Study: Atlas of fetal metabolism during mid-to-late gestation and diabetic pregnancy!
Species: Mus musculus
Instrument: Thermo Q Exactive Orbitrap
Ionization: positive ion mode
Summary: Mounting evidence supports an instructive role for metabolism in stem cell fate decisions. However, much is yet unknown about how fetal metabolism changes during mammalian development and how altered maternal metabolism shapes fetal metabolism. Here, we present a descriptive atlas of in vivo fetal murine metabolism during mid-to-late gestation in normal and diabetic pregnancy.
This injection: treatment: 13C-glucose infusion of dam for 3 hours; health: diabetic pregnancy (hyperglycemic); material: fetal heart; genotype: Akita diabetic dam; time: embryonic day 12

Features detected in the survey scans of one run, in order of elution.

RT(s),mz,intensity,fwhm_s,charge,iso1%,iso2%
691,144.927,2.5e4,67,-,-,-
691,168.946,1.6e4,60,-,-,-
691,186.944,1.3e4,53,-,-,-
691,250.038,6.4e3,18,-,-,-
691,178.903,5.3e3,42,-,-,-
691,296.051,5.1e3,39,-,-,-
691,116.107,4.5e3,28,-,-,-
691,268.893,4.5e3,32,-,-,-
695,202.922,2.2e4,60,-,-,-
695,203.956,2.2e4,60,-,-,-
695,209.069,2.1e4,57,-,-,-
695,714.894,7.5e3,53,-,-,-
695,304.936,7.2e3,42,-,-,-
695,358.029,6.9e3,14,-,-,-
695,103.087,6.3e3,53,-,-,-
695,252.049,5.6e3,22,-,-,-
695,400.887,4.9e3,32,-,-,-
695,251.978,4.8e3,25,-,-,-
695,106.972,4.7e3,21,-,-,-
695,100.040,4.5e3,28,-,-,-
698,160.108,1.2e4,42,-,-,-
698,618.989,1.1e4,18,-,-,-
698,262.050,6.0e3,14,-,-,-
698,646.988,4.7e3,14,-,-,-
698,212.986,4.5e3,46,-,-,-
702,598.068,2.5e5,21,1,28,17
702,251.160,1.3e5,32,1,22,14
702,603.024,9.1e4,21,1,28,15
702,405.009,6.5e4,21,1,13,-
702,604.088,5.1e4,21,1,16,-
702,257.180,4.8e4,35,-,-,-
702,601.077,3.3e4,21,1,44,-
702,422.036,2.9e4,21,-,-,-
702,625.006,2.8e4,21,1,29,-
702,609.044,1.9e4,21,-,-,-
702,581.041,1.7e4,18,-,-,-
702,254.170,1.4e4,28,-,-,-
702,606.033,1.3e4,21,-,-,-
702,255.097,1.2e4,35,-,-,-
702,277.095,5.6e3,28,-,-,-
